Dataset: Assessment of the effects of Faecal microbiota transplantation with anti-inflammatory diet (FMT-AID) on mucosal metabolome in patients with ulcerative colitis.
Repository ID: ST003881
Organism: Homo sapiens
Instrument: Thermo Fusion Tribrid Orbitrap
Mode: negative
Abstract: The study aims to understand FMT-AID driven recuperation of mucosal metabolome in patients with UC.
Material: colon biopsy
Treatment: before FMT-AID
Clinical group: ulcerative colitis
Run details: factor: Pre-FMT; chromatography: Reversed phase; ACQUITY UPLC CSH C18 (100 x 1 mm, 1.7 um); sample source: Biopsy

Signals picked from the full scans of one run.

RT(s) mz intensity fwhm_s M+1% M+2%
290 325.1078 7.8e3 28 - -
290 87.0450 7.8e3 12 - -
290 174.9608 7.3e3 9 - -
292 300.1818 4.6e4 7 - -
292 368.1692 4.0e4 7 - -
292 156.0665 2.1e4 371 - -
292 304.1516 1.5e4 9 - -
292 153.0192 1.3e4 331 - -
292 380.1469 9.7e3 11 - -
292 156.8947 8.5e3 126 - -
294 387.0254 5.2e4 7 - -
294 404.0155 4.1e4 7 - -
294 259.1301 3.7e4 11 - -
294 454.2310 3.1e4 9 - -
294 400.0029 2.9e4 5 - -
294 225.8974 2.4e4 151 - -
294 389.0687 6.6e3 12 - -
295 277.1195 6.0e4 11 - -
295 464.2503 5.7e4 7 - -
295 495.0864 4.9e4 27 19 -
295 345.1781 4.3e4 11 - -
295 245.1144 3.5e4 9 - -
295 360.1779 1.4e4 9 - -
295 300.1567 1.3e4 16 - -
295 227.1038 1.0e4 7 - -
297 530.2735 9.2e4 9 31 -
297 318.0288 4.0e4 7 - -
297 469.2419 4.0e4 9 - -
297 304.5262 3.8e4 109 - -
297 88.0403 3.1e4 11 - -
297 281.0992 2.7e4 7 - -
297 348.0615 2.7e4 7 - -
297 354.0784 2.6e4 7 - -
297 254.0802 2.4e4 7 - -
297 412.2204 2.3e4 7 - -
297 112.9990 2.0e4 30 - -
297 364.1516 1.9e4 7 - -
297 317.0206 1.6e4 7 - -
297 352.1040 1.2e4 7 - -
297 359.1575 1.2e4 11 - -
297 336.8908 7.3e3 39 - -
297 517.0683 7.2e3 14 - -
297 186.0230 7.0e3 9 - -
297 271.9295 6.1e3 21 - -
299 275.0887 3.3e4 5 - -
299 708.3217 3.2e4 7 - -
299 342.1495 1.6e4 25 - -
299 219.0776 1.4e4 9 - -
299 272.1619 1.2e4 12 - -
299 617.0756 9.9e3 43 - -
299 240.9029 9.2e3 48 - -
299 551.0932 7.8e3 21 - -
301 513.1953 2.8e4 9 - -
301 417.1241 2.4e4 7 - -
301 236.9296 2.1e4 169 - -
301 398.2048 7.7e3 14 - -
302 438.0746 1.0e5 39 30 -
302 387.2252 3.5e4 7 - -
302 570.2896 2.4e4 7 - -
302 392.1465 2.0e4 9 - -
302 610.0597 1.5e4 121 - -
302 184.0615 1.4e4 181 - -
302 332.1465 1.2e4 9 - -
302 385.8739 8.8e3 21 - -
302 456.5549 7.7e3 18 - -
302 403.8786 6.8e3 16 - -
304 115.0399 8.2e4 398 - -
304 314.1724 3.5e4 7 - -
304 550.0916 3.4e4 50 - -
304 334.1410 3.0e4 11 - -
304 205.0718 2.8e4 442 - -
304 430.2309 2.3e4 7 - -
304 371.9011 2.3e4 178 - -
304 374.1722 1.1e4 30 - -
304 479.1899 1.1e4 9 - -
304 566.0516 9.4e3 115 - -
304 514.8935 8.7e3 39 - -
304 143.9353 8.3e3 139 - -
304 268.8685 7.8e3 27 - -
304 139.0035 7.8e3 59 - -
304 238.9318 7.1e3 20 - -
306 727.4002 1.0e5 9 39 -
306 657.3219 7.3e4 7 - -
306 314.1360 2.8e4 9 - -
306 424.2205 2.7e4 9 - -
306 432.2102 2.6e4 7 - -
306 229.8743 1.8e4 146 - -
306 371.1939 1.5e4 11 - -
306 466.2311 1.2e4 7 - -
306 322.0605 8.7e3 9 - -
306 437.8486 8.0e3 27 - -
306 274.1411 7.7e3 7 - -
306 283.9135 7.2e3 18 - -
306 656.0977 6.8e3 25 - -
306 248.0778 6.5e3 12 - -
308 154.0509 5.4e4 11 - -
308 318.1131 3.7e4 7 - -
308 498.2684 3.0e4 7 - -
308 232.0286 2.9e4 9 - -
308 779.3589 2.9e4 7 - -
